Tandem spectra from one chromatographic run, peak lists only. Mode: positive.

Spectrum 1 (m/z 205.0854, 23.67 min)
peak_list:
  103.988: 85
  106.949: 86
  107.904: 81
  123.005: 84
  135.117: 100
  149.131: 96
  164.943: 100
  177.129: 96

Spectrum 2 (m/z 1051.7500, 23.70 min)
peak_list:
  104.107: 63
  105.110: 21
  125.000: 5
  184.073: 100
  185.077: 30
  186.077: 25
  508.368: 6
  525.374: 7
  526.377: 10
  527.380: 8

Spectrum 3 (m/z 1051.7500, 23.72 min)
peak_list:
  508.490: 14
  524.460: 31
  525.482: 77
  526.476: 100
  527.471: 75
  528.463: 29
  628.604: 26
  629.584: 44
  630.579: 38
  631.565: 22

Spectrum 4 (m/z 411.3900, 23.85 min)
peak_list:
  309.358: 9
  313.277: 10
  351.427: 16
  352.429: 10
  355.324: 18
  365.171: 9
  369.059: 11
  393.414: 100
  394.345: 48
  395.328: 7

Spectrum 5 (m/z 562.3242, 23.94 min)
peak_list:
  210.254: 2
  341.354: 15
  352.358: 20
  353.354: 6
  390.343: 5
  503.368: 100
  506.428: 5
  543.593: 6
  544.493: 13
  545.530: 4

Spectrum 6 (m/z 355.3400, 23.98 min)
peak_list:
  97.102: 3
  111.084: 3
  254.308: 2
  302.346: 5
  319.349: 4
  320.346: 32
  326.391: 4
  327.394: 6
  337.403: 47
  338.342: 100

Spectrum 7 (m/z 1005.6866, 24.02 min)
peak_list:
  482.585: 11
  524.594: 100
  616.672: 9
  816.636: 9
  829.653: 11
  934.454: 40
  974.014: 13
  986.941: 14
  987.854: 49
  989.033: 22

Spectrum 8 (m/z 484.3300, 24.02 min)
peak_list:
  104.107: 3
  138.101: 2
  184.074: 5
  312.316: 4
  341.305: 27
  342.308: 19
  343.311: 100
  423.271: 2
  446.729: 2
  484.328: 3

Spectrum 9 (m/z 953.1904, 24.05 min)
peak_list:
  104.107: 8
  184.073: 62
  341.306: 4
  369.296: 8
  370.305: 7
  428.373: 95
  429.377: 100
  524.364: 5
  651.266: 3
  774.190: 3

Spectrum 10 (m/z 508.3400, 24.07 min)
peak_list:
  104.122: 4
  367.398: 100
  368.033: 6
  421.382: 2
  447.436: 3
  448.402: 16
  449.430: 27
  490.461: 18
  491.565: 2

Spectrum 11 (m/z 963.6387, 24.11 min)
peak_list:
  341.346: 12
  421.355: 2
  464.363: 21
  481.711: 4
  482.377: 100
  945.582: 2

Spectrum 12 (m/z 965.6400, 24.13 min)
peak_list:
  155.010: 9
  184.073: 31
  216.063: 6
  310.311: 7
  311.314: 6
  341.305: 98
  342.308: 100
  343.311: 45
  421.270: 5
  422.275: 6

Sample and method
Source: Mus musculus; MERS coronavirus
Instrument: LTQ Orbitrap Velos
Material: lung
Strain: C57BL/6J-hDPP4
Method: lipidomics LC-MS/MS positive mode, LTQ Orbitrap Velos, HSS T3
Treatment: icMERS-CoV MA1 infection, 5x10^6 pfu
Dose: 5x10^6 pfu
Time: day 4
Data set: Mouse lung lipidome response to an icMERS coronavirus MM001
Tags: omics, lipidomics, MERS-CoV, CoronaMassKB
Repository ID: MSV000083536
